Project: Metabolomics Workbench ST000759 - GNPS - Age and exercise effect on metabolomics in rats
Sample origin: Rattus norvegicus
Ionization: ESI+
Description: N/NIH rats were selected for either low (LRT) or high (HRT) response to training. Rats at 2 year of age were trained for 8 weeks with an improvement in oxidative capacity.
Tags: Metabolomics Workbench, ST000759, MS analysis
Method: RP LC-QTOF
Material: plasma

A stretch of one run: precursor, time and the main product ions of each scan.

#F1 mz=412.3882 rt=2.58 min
59.0628 ... 34.9%
83.0862 ... 1.6%
88.1116 ... 6.2%
100.1131 ... 16.5%
102.1296 ... 0.9%
149.1316 ... 0.9%
184.0704 ... 0.9%
214.1744 ... 1.0%
325.1880 ... 2.1%
325.2211 ... 1.1%
325.2855 ... 2.6%
352.1554 ... 0.8%
352.3223 ... 2.6%
377.3378 ... 2.4%
394.3375 ... 1.1%
395.2547 ... 0.9%
395.3540 ... 2.7%
412.3883 ... 100.0%

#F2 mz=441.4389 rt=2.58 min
59.0631 ... 4.9%
88.1130 ... 86.0%
321.2087 ... 89.2%
339.2118 ... 2.7%
354.2062 ... 2.7%
354.3345 ... 6.8%
381.2231 ... 4.9%
381.2484 ... 12.1%
383.3120 ... 7.8%
406.3264 ... 1.9%
441.4405 ... 100.0%

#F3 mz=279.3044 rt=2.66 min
54.9876 ... 2.1%
88.1132 ... 11.0%
98.9759 ... 100.0%
149.0232 ... 33.6%
158.9942 ... 15.2%
159.0324 ... 87.5%
173.0512 ... 2.2%
201.0457 ... 21.4%
205.0882 ... 3.6%
219.0141 ... 2.0%
219.0544 ... 16.6%
219.0906 ... 20.7%

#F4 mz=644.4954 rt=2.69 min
89.0621 ... 1.4%
133.0857 ... 3.8%
177.1106 ... 2.2%
265.1676 ... 0.6%
363.3134 ... 0.5%
459.2797 ... 13.7%
461.3169 ... 0.9%
461.3304 ... 0.6%
584.2281 ... 0.7%
585.3235 ... 2.4%
609.4378 ... 0.6%
609.4922 ... 1.5%
627.4702 ... 2.9%
644.4916 ... 100.0%

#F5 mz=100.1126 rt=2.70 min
53.0422 ... 4.2%
55.0570 ... 100.0%
58.0666 ... 3.8%
83.0878 ... 81.8%
100.1141 ... 84.3%

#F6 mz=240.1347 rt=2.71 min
78.0424 ... 1.5%
84.0774 ... 3.0%
85.0403 ... 23.3%
88.1119 ... 2.6%
117.0579 ... 1.9%
127.0867 ... 67.6%
149.0248 ... 3.7%
153.1002 ... 1.9%
156.0767 ... 1.6%
180.9818 ... 3.8%
181.0956 ... 1.7%
195.1247 ... 5.1%
198.0864 ... 8.7%
198.1181 ... 10.9%
223.1490 ... 2.9%
240.1356 ... 100.0%

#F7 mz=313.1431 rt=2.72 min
59.0611 ... 3.3%
65.0443 ... 2.3%
85.1081 ... 4.8%
91.0554 ... 79.4%
121.0249 ... 3.8%
149.0230 ... 100.0%
165.1592 ... 3.0%
184.0694 ... 2.4%
205.0836 ... 36.8%
212.1315 ... 2.1%
222.1185 ... 4.3%
295.2971 ... 16.0%
295.3204 ... 3.0%
296.1913 ... 4.0%
313.1423 ... 46.8%

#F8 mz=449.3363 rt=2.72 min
59.0625 ... 38.1%
84.0839 ... 1.2%
89.1139 ... 2.5%
100.1115 ... 1.3%
366.1841 ... 2.5%
387.0930 ... 2.6%
414.3283 ... 2.7%
414.3585 ... 1.3%
449.3347 ... 100.0%

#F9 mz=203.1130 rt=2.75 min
82.9996 ... 92.7%
101.0089 ... 85.7%
101.9516 ... 12.3%
102.0934 ... 9.3%
125.0457 ... 3.4%
128.9504 ... 7.7%
141.0677 ... 4.8%
143.0171 ... 8.5%
143.0553 ... 100.0%
161.1014 ... 5.2%
161.9741 ... 10.4%
185.0515 ... 5.5%
186.0513 ... 2.8%
186.1100 ... 4.2%
203.1098 ... 54.4%

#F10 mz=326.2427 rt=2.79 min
88.1138 ... 100.0%
89.1140 ... 4.9%
127.0894 ... 8.8%
225.1260 ... 7.8%
239.1351 ... 24.2%
239.1510 ... 27.2%
284.1827 ... 17.6%
308.2560 ... 2.3%
309.2257 ... 2.3%
309.2567 ... 11.5%
326.2457 ... 50.7%

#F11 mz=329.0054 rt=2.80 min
59.0643 ... 3.4%
80.9763 ... 8.1%
88.1122 ... 4.1%
88.1217 ... 2.6%
98.9844 ... 95.2%
100.1099 ... 3.2%
102.1291 ... 4.3%
174.9916 ... 50.6%
176.9871 ... 27.5%
183.0790 ... 3.3%
222.8805 ... 2.7%
250.9982 ... 22.8%
252.9965 ... 48.7%
255.1201 ... 5.6%
270.1423 ... 12.3%
312.2462 ... 2.4%
312.3035 ... 2.4%
329.0049 ... 100.0%

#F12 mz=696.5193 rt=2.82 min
133.0849 ... 1.9%
184.0757 ... 1.4%
309.2779 ... 35.4%
513.3464 ... 6.5%
530.2195 ... 1.4%
581.5303 ... 1.4%
581.5496 ... 1.4%
634.3058 ... 2.0%
636.2278 ... 1.0%
636.2901 ... 1.5%
636.3522 ... 7.0%
636.3702 ... 1.0%
636.3934 ... 1.5%
637.3444 ... 12.7%
678.4140 ... 1.5%
679.4750 ... 3.6%
679.5094 ... 6.8%
696.5206 ... 100.0%
